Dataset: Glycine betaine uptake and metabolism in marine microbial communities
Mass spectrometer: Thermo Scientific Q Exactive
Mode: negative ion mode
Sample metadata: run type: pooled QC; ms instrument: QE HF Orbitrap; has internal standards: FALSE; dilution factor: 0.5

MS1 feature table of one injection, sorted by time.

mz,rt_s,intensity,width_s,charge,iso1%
147.067,828,4.5e5,6,-,-
123.055,828,4.1e5,4,-,-
86.024,828,4.0e5,6,-,-
189.078,828,3.9e5,8,-,-
108.019,828,3.8e5,6,-,-
177.078,828,3.3e5,8,-,-
96.056,828,1.5e5,7,-,-
74.024,828,1.5e5,6,-,-
94.992,829,4.0e5,75,-,-
75.993,829,2.1e5,76,-,-
272.925,829,1.8e5,99,-,-
198.956,829,1.1e5,9,-,-
236.915,829,1.0e5,10,-,-
249.970,830,1.3e5,8,-,-
228.013,831,2.1e5,40,-,-
64.000,831,1.6e5,9,-,-
256.236,831,9.4e4,14,-,-
61.999,832,1.9e5,9,-,-
60.979,833,2.6e5,31,-,-
116.933,833,1.3e5,10,-,-
188.939,833,1.1e5,8,-,-
264.900,833,1.0e5,12,-,-
367.036,834,1.4e5,12,-,-
125.899,835,1.2e5,23,-,-
149.008,836,1.8e5,5,-,-
138.066,836,1.2e5,8,-,-
176.932,837,2.7e5,10,-,-
158.934,837,2.1e5,10,-,-
242.905,837,1.4e5,10,-,-
215.074,838,2.1e5,35,-,-
89.023,839,9.5e4,7,-,-
161.046,840,1.0e5,7,-,-
92.024,840,4.1e5,5,-,-
131.035,840,3.8e5,6,-,-
124.051,840,2.6e5,10,-,-
339.905,840,2.4e5,20,-,-
111.055,840,1.8e5,8,-,-
198.078,840,1.6e5,7,-,-
192.910,840,1.5e5,9,-,-
187.062,840,1.2e5,7,-,-
149.008,843,1.8e5,4,-,-
60.967,844,5.2e5,10,-,-
196.885,844,1.9e5,7,-,-
228.010,844,1.7e5,4,-,-
60.957,846,3.8e5,70,-,-
137.940,847,3.2e5,26,-,-
96.909,848,2.8e5,10,-,-
249.970,848,1.9e5,8,-,-
232.875,849,5.8e5,12,-,-
100.959,849,2.8e5,13,-,-
228.013,850,3.2e5,13,-,-
96.714,853,4.9e5,10,-,-
68.013,853,4.8e5,17,-,-
292.895,853,4.3e5,19,-,-
314.877,853,4.2e5,11,-,-
198.919,853,2.2e5,12,-,-
138.937,853,2.1e5,12,-,-
87.008,853,1.8e5,63,-,-
214.081,853,1.4e5,19,-,-
97.205,854,5.1e5,14,-,-
61.027,854,3.7e5,12,-,-
143.107,854,3.0e5,21,-,-
226.054,854,2.5e5,27,-,-
74.024,854,2.2e5,22,-,-
105.045,854,4.4e5,13,-,-
176.997,854,2.8e5,5,-,-
218.894,854,1.8e5,11,-,-
120.056,855,5.3e5,6,-,-
163.062,855,3.5e5,15,-,-
171.067,855,3.2e5,7,-,-
157.051,855,3.0e5,12,-,-
60.974,855,2.3e5,29,-,-
131.035,857,4.9e5,11,-,-
122.035,857,3.6e5,12,-,-
130.040,857,3.5e5,9,-,-
82.040,857,3.4e5,14,-,-
123.055,857,3.3e5,13,-,-
159.067,857,3.2e5,7,-,-
134.035,857,3.1e5,12,-,-
82.029,857,3.1e5,14,-,-
118.040,857,3.0e5,7,-,-
218.905,857,2.9e5,17,-,-
150.067,857,2.9e5,15,-,-
95.951,857,2.6e5,13,-,-
90.009,857,3.2e5,12,-,-
98.966,857,2.3e5,9,-,-
174.937,857,1.7e5,11,-,-
228.009,858,2.6e5,6,-,-
124.051,858,1.7e5,14,-,-
96.942,859,3.7e5,9,-,-
136.051,860,3.8e5,13,-,-
92.024,860,3.7e5,14,-,-
129.091,860,1.8e5,15,-,-
107.043,861,2.9e5,6,-,-
213.073,861,1.9e5,8,-,-
259.840,862,1.7e5,8,-,-
103.998,863,2.5e5,21,-,-
339.905,864,2.2e5,40,-,-
133.051,864,1.8e5,11,-,-
177.078,864,1.7e5,11,-,-
